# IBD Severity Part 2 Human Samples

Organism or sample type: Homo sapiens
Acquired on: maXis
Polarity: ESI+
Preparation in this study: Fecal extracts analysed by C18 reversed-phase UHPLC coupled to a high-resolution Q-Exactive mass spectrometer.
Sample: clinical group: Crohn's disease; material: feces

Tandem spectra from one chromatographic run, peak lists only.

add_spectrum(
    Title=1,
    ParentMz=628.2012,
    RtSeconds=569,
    peakList=[
    (355.070,9999),
    (223.064,4890),
    (356.072,3303),
    (357.069,2651),
    (299.063,2529),
    (359.031,1999),
    (285.011,1752),
    (225.041,1651),
    (371.106,1590),
    (281.049,1459),
    (267.001,1088),
    (429.090,1083),
    (360.029,1077),
    (300.062,1072),
    (73.046,1033),
    (297.081,1022),
    (224.068,851),
    (372.102,845),
    (430.082,807),
    (301.061,729),
    (282.051,713),
    (358.067,602),
    (431.082,564),
    (341.016,558),
    (373.082,558),
    (625.027,530),
    (184.889,525),
    (374.080,470)
]
)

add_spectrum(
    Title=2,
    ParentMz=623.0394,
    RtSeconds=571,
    peakList=[
    (540.005,9999),
    (623.031,9918),
    (477.990,5058),
    (558.015,2665),
    (475.996,2030),
    (455.984,1610),
    (393.970,1590),
    (331.956,1077),
    (415.969,987),
    (541.011,943),
    (291.938,762),
    (413.977,607),
    (520.006,510),
    (457.977,507),
    (269.942,456),
    (310.997,440),
    (352.945,440),
    (290.927,420),
    (493.998,416),
    (269.996,413),
    (351.955,399),
    (274.933,379),
    (125.993,372)
]
)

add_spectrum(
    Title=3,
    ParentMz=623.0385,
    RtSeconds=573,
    peakList=[
    (623.032,9999),
    (540.005,7763),
    (477.989,3264),
    (558.020,2463),
    (455.989,1717),
    (393.970,1455),
    (475.994,1216),
    (541.009,1180),
    (413.977,1088),
    (415.971,829),
    (559.016,595),
    (331.958,593),
    (457.990,556),
    (351.962,426),
    (414.968,417),
    (416.966,409),
    (391.971,406),
    (309.954,398),
    (125.991,395),
    (289.944,384),
    (478.972,381),
    (329.957,370)
]
)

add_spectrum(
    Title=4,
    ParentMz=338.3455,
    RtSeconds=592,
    peakList=[
    (83.086,9999),
    (69.070,9198),
    (97.102,8681),
    (121.101,7514),
    (95.086,6772),
    (93.070,6620),
    (81.070,5703),
    (100.075,5576),
    (97.065,5449),
    (135.116,5112),
    (109.101,4946),
    (107.086,4724),
    (111.080,4499),
    (114.092,4021),
    (125.096,3969),
    (149.133,3779),
    (86.060,3271),
    (111.116,3132),
    (79.055,3105),
    (128.107,3034),
    (139.112,2885),
    (71.086,2268),
    (83.050,1950),
    (163.148,1711),
    (91.055,1621),
    (338.343,1578),
    (67.054,1572),
    (153.128,1492)
]
)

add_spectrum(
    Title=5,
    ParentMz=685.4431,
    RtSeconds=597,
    peakList=[
    (685.437,9999),
    (184.887,802),
    (216.919,646),
    (218.932,534),
    (394.267,491)
]
)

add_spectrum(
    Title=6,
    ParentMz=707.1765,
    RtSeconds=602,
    peakList=[
    (707.169,9999),
    (225.060,195),
    (359.036,182),
    (358.078,178),
    (607.395,175),
    (357.074,148),
    (223.062,135),
    (355.071,130),
    (342.778,126),
    (224.062,118),
    (361.022,118),
    (281.059,116),
    (431.086,112),
    (356.076,108),
    (339.096,101),
    (703.492,100),
    (188.920,97),
    (158.962,89),
    (245.079,81),
    (284.813,79),
    (430.073,79)
]
)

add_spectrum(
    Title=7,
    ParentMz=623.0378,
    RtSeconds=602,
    peakList=[
    (623.030,9999),
    (540.005,7201),
    (558.016,2853),
    (477.990,2390),
    (475.994,1442),
    (455.990,1269),
    (541.007,1066),
    (393.968,1024),
    (284.811,844),
    (413.976,821),
    (457.985,717),
    (415.976,702),
    (395.967,560),
    (331.950,514),
    (290.934,456),
    (287.949,422),
    (351.963,399),
    (352.948,387),
    (478.992,384),
    (184.892,357),
    (416.959,353)
]
)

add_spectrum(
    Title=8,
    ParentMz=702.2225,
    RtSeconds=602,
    peakList=[
    (355.069,9999),
    (223.064,4292),
    (359.034,2893),
    (429.088,2668),
    (356.074,2479),
    (299.062,2093),
    (371.103,2003),
    (372.101,1422),
    (357.066,1394),
    (300.060,1163),
    (281.049,1106),
    (225.045,1099),
    (361.022,1092),
    (286.011,1036),
    (341.016,1022),
    (430.089,1001),
    (285.013,994),
    (445.125,882),
    (342.017,700),
    (373.111,700),
    (297.079,679),
    (224.062,651),
    (267.999,623),
    (91.059,602),
    (360.031,539),
    (447.122,462),
    (80.950,455),
    (150.048,448)
]
)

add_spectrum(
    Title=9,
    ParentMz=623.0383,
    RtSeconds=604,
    peakList=[
    (623.032,9999),
    (540.005,7434),
    (477.994,2800),
    (558.019,2539),
    (475.997,1855),
    (415.976,1463),
    (393.970,1178),
    (413.980,899),
    (455.990,842),
    (289.948,654),
    (353.957,580),
    (541.005,410),
    (331.954,393),
    (125.991,367)
]
)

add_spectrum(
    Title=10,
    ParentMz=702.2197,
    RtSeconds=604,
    peakList=[
    (355.069,9999),
    (356.072,4421),
    (299.064,3554),
    (223.062,3352),
    (359.027,3039),
    (429.090,2622),
    (371.100,2553),
    (297.082,1964),
    (281.051,1889),
    (372.106,1770),
    (357.069,1605),
    (341.021,1568),
    (445.120,1568),
    (73.047,1516),
    (430.087,1382),
    (225.045,1240),
    (360.031,1202),
    (285.009,978),
    (431.084,963),
    (373.094,889),
    (358.066,874),
    (361.025,754),
    (300.063,732),
    (267.000,702),
    (224.063,672),
    (268.977,672),
    (282.050,672),
    (226.041,508)
]
)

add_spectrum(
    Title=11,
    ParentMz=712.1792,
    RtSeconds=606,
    peakList=[
    (709.168,9999),
    (710.167,5532),
    (708.164,1748),
    (712.172,1117),
    (163.913,638),
    (184.888,600),
    (362.947,486)
]
)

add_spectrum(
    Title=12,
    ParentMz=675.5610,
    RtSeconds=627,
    peakList=[
    (357.279,9999),
    (338.342,2768),
    (358.281,1632),
    (283.267,1518),
    (339.341,686),
    (284.813,625),
    (303.307,625),
    (221.155,616),
    (265.253,608),
    (149.103,590),
    (342.770,590),
    (344.773,590),
    (281.265,547)
]
)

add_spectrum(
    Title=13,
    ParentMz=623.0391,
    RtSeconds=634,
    peakList=[
    (623.031,9999),
    (540.005,9444),
    (477.991,3283),
    (558.015,2724),
    (475.995,2029),
    (455.985,1942),
    (393.974,1874),
    (415.975,1392),
    (413.976,1233),
    (559.020,858),
    (351.966,808),
    (395.969,608),
    (457.982,579),
    (331.956,562),
    (456.991,546),
    (541.014,533),
    (269.941,529),
    (290.931,529),
    (289.943,446),
    (287.946,387),
    (416.964,362),
    (478.983,362)
]
)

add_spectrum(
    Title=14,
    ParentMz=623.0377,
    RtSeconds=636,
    peakList=[
    (623.034,9999),
    (540.005,9168),
    (477.991,2674),
    (558.018,2568),
    (475.993,2222),
    (415.972,1623),
    (393.972,1481),
    (455.986,1363),
    (541.019,866),
    (559.030,835),
    (391.975,689),
    (413.981,630),
    (457.977,583),
    (80.951,473),
    (125.993,469),
    (352.950,461),
    (289.944,449),
    (416.957,433),
    (291.940,417),
    (371.966,417),
    (394.973,410),
    (373.970,402),
    (411.972,386),
    (247.934,339),
    (331.959,335)
]
)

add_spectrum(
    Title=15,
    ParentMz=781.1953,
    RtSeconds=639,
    peakList=[
    (781.185,9999),
    (355.070,774),
    (223.067,751),
    (356.069,674),
    (357.066,501),
    (299.060,485),
    (373.098,485),
    (372.101,362),
    (446.126,342),
    (301.061,332),
    (371.101,309),
    (429.086,302),
    (431.097,289),
    (361.026,259),
    (297.080,256),
    (217.108,239),
    (168.061,236),
    (505.099,236),
    (323.154,216),
    (281.052,203),
    (457.237,203)
]
)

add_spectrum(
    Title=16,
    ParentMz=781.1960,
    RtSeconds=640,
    peakList=[
    (781.186,9999),
    (355.068,1072),
    (357.067,696),
    (356.072,473),
    (223.064,350),
    (429.088,298),
    (360.032,277),
    (372.102,264),
    (371.100,255),
    (431.085,237),
    (430.086,231),
    (73.048,227),
    (359.027,195),
    (301.061,174),
    (299.067,163),
    (445.120,158),
    (281.050,131),
    (297.088,130),
    (447.119,130),
    (361.029,112),
    (300.064,107),
    (373.096,106),
    (362.024,100),
    (341.016,96),
    (284.998,93),
    (293.175,90),
    (446.140,90),
    (342.767,89)
]
)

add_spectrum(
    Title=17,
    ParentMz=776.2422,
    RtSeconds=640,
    peakList=[
    (355.070,9999),
    (371.103,4919),
    (223.062,3654),
    (299.061,3642),
    (429.087,3610),
    (356.071,3300),
    (359.028,2617),
    (357.069,2434),
    (372.107,2245),
    (281.052,1754),
    (373.095,1446),
    (225.043,1302),
    (266.997,1119),
    (297.082,1107),
    (300.059,1056),
    (445.116,1044),
    (285.009,887),
    (361.029,881),
    (73.048,748),
    (167.055,736),
    (360.028,736),
    (301.063,685),
    (415.046,660),
    (430.085,654),
    (447.112,566),
    (446.120,560),
    (433.213,541),
    (149.044,535)
]
)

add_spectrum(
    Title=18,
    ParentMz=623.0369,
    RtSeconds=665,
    peakList=[
    (623.034,9999),
    (540.006,9661),
    (558.018,3292),
    (455.987,3115),
    (477.994,3037),
    (475.998,1889),
    (393.965,1375),
    (413.973,1316),
    (200.949,1226),
    (80.947,1088),
    (353.958,1018),
    (237.110,979),
    (216.926,920),
    (218.921,890),
    (148.981,880),
    (291.934,831),
    (331.954,821),
    (415.968,821),
    (456.991,811),
    (158.966,742),
    (165.049,722),
    (268.998,663),
    (621.430,663),
    (395.971,653),
    (226.953,633),
    (540.993,633),
    (352.948,623),
    (414.978,593)
]
)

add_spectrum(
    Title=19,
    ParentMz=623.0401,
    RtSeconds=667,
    peakList=[
    (540.007,9999),
    (623.032,7996),
    (477.988,4859),
    (558.014,3917),
    (393.976,2011),
    (331.956,1892),
    (455.985,1837),
    (415.974,1592),
    (475.995,1501),
    (80.949,1361),
    (541.004,1180),
    (413.980,1005),
    (90.978,859),
    (125.990,754),
    (232.921,747),
    (351.955,747),
    (476.998,733),
    (267.942,705),
    (184.891,691),
    (353.963,642),
    (539.941,628),
    (621.394,566),
    (289.943,552),
    (352.945,531),
    (158.963,524),
    (621.359,517),
    (301.068,510),
    (323.149,510)
]
)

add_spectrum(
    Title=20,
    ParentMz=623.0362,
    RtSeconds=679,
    peakList=[
    (623.032,9999),
    (540.006,7497),
    (477.989,2368),
    (558.012,2045),
    (475.993,1900),
    (226.952,1824),
    (455.991,1679),
    (415.973,1346),
    (331.953,1133),
    (413.977,1099),
    (218.919,1065),
    (541.003,1056),
    (269.937,954),
    (132.987,852),
    (64.977,827),
    (290.923,733),
    (216.917,631),
    (395.961,631),
    (393.966,588),
    (560.013,554),
    (183.953,520),
    (289.004,520),
    (80.946,511),
    (251.019,511),
    (311.963,511),
    (125.990,503),
    (158.965,503),
    (618.971,503)
]
)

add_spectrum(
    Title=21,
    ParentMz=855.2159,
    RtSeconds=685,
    peakList=[
    (855.206,9999),
    (299.063,1238),
    (356.069,1140),
    (355.070,1100),
    (373.102,1008),
    (357.069,904),
    (371.102,823),
    (216.926,795),
    (447.120,766),
    (431.084,720),
    (223.068,639),
    (643.010,547),
    (446.119,489),
    (300.065,455),
    (226.955,426),
    (372.108,409),
    (432.082,363),
    (358.941,357),
    (237.111,351),
    (519.267,351),
    (358.060,345),
    (445.110,328),
    (826.123,328)
]
)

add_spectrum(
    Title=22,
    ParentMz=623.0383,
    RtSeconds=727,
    peakList=[
    (623.033,9999),
    (540.008,9015),
    (216.924,3031),
    (477.992,2631),
    (226.954,2187),
    (158.964,2173),
    (90.976,2160),
    (541.012,1744),
    (415.970,1584),
    (218.921,1435),
    (455.991,1114),
    (82.946,1060),
    (107.970,1006),
    (558.014,912),
    (457.985,872),
    (554.114,872),
    (184.886,832),
    (229.164,818),
    (80.948,805),
    (309.952,805),
    (256.114,765),
    (565.345,765)
]
)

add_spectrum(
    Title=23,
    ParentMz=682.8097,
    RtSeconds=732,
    peakList=[
    (226.953,9999),
    (216.924,6074),
    (679.424,4665),
    (197.080,2851),
    (90.977,2815),
    (158.971,2741),
    (423.182,2593),
    (249.014,2370),
    (410.843,2333),
    (200.946,2296),
    (680.444,2296),
    (338.163,2221)
]
)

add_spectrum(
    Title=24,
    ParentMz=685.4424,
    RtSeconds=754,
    peakList=[
    (685.436,9999),
    (226.951,2197),
    (158.964,1337),
    (90.977,1172),
    (80.949,1089),
    (216.924,1071),
    (352.903,760),
    (208.890,723),
    (397.178,723),
    (683.540,668),
    (549.067,595),
    (352.804,586),
    (132.991,577),
    (327.157,522)
]
)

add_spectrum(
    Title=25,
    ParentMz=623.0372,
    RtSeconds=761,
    peakList=[
    (623.031,9999),
    (540.005,9254),
    (216.923,5878),
    (158.963,4441),
    (226.952,4095),
    (90.978,3462),
    (455.983,2227),
    (558.014,2156),
    (200.951,2098),
    (413.976,1839),
    (541.001,1394),
    (107.966,1178),
    (352.892,1178),
    (347.190,1150),
    (475.993,1020),
    (218.925,963),
    (351.961,848),
    (377.289,848),
    (415.970,819)
]
)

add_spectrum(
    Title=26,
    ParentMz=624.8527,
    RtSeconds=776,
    peakList=[
    (622.028,9999),
    (623.030,1804),
    (540.008,1776),
    (216.923,1618),
    (226.951,1030),
    (218.922,512),
    (477.993,497),
    (90.978,309),
    (558.012,309),
    (267.943,280),
    (64.977,257),
    (158.964,252),
    (541.011,249),
    (413.979,235)
]
)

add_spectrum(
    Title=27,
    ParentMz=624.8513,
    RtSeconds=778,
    peakList=[
    (622.029,9999),
    (226.951,1143),
    (623.029,1099),
    (216.924,1044),
    (158.964,770),
    (540.004,593),
    (558.014,383),
    (200.953,285),
    (90.977,221)
]
)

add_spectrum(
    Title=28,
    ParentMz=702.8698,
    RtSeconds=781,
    peakList=[
    (226.952,9999),
    (362.925,3161),
    (216.924,1349),
    (158.961,837),
    (368.897,735),
    (296.860,716),
    (175.035,707),
    (537.133,698),
    (362.847,595),
    (496.953,558),
    (96.920,530)
]
)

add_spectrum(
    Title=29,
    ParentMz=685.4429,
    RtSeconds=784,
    peakList=[
    (685.437,9999),
    (216.921,4233),
    (226.954,2558),
    (158.963,885),
    (200.954,714),
    (342.866,674),
    (478.840,518),
    (420.885,513),
    (218.922,467),
    (145.026,402),
    (315.191,382),
    (344.864,372),
    (569.714,337),
    (352.894,327),
    (159.971,307),
    (90.980,302)
]
)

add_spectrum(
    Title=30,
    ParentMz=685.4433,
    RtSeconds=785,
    peakList=[
    (685.436,9999),
    (226.951,3718),
    (216.924,2944),
    (158.964,1372),
    (218.920,876),
    (352.907,779),
    (406.945,428),
    (354.896,407),
    (208.892,351),
    (251.121,330),
    (411.877,320),
    (298.899,309),
    (548.832,309)
]
)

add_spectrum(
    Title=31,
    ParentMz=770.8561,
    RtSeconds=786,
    peakList=[
    (226.951,9999),
    (362.924,3449),
    (430.912,1334),
    (218.920,1027),
    (158.964,990),
    (200.951,781),
    (216.925,676),
    (498.911,547),
    (420.893,517),
    (294.942,511),
    (337.929,504),
    (361.863,467),
    (352.895,455),
    (435.276,449),
    (363.931,381),
    (326.904,375)
]
)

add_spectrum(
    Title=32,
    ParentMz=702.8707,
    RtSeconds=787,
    peakList=[
    (226.952,9999),
    (158.965,1889),
    (362.926,1814),
    (430.915,820),
    (216.922,709),
    (90.976,550),
    (294.938,550),
    (200.952,414),
    (218.924,345),
    (362.853,342),
    (228.960,320),
    (234.893,295),
    (404.914,295),
    (607.392,245)
]
)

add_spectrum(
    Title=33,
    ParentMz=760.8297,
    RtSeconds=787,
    peakList=[
    (226.952,9999),
    (352.896,3440),
    (216.924,3112),
    (420.883,1954),
    (362.925,1728),
    (430.915,1572),
    (158.964,1373),
    (422.878,894),
    (218.922,867),
    (336.925,695),
    (90.978,490),
    (490.873,490),
    (354.896,474),
    (159.966,404),
    (624.842,399),
    (417.869,382),
    (499.770,372),
    (488.861,345),
    (364.931,307)
]
)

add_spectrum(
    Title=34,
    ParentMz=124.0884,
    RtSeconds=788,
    peakList=[
    (106.064,9999),
    (122.096,5976),
    (121.088,4455),
    (120.081,4177),
    (107.072,3418),
    (77.040,3117),
    (79.055,2549),
    (105.044,1274),
    (67.041,991),
    (92.051,922),
    (66.033,729),
    (93.071,630),
    (63.024,599),
    (78.043,568),
    (95.050,530),
    (93.057,522),
    (91.053,514),
    (80.054,484)
]
)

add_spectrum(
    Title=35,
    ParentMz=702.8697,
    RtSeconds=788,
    peakList=[
    (226.952,9999),
    (362.926,2551),
    (158.965,1614),
    (430.917,1304),
    (294.939,1031),
    (90.975,691),
    (227.955,513),
    (218.925,273),
    (200.949,254)
]
)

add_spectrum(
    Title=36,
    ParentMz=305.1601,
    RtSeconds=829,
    peakList=[
    (84.960,9999),
    (305.159,3484),
    (180.888,2639),
    (226.897,2469),
    (190.870,2258),
    (172.863,2071),
    (208.883,2047),
    (72.937,1738),
    (263.906,1592),
    (245.893,1438),
    (197.889,1356),
    (194.868,1324),
    (189.876,1307),
    (162.879,1258),
    (179.881,1202),
    (237.875,1072),
    (253.880,1056),
    (219.899,1007),
    (220.871,983),
    (215.900,967),
    (143.861,959),
    (245.108,934),
    (260.929,926),
    (193.862,918),
    (199.874,861),
    (195.871,845),
    (177.867,829),
    (214.890,829)
]
)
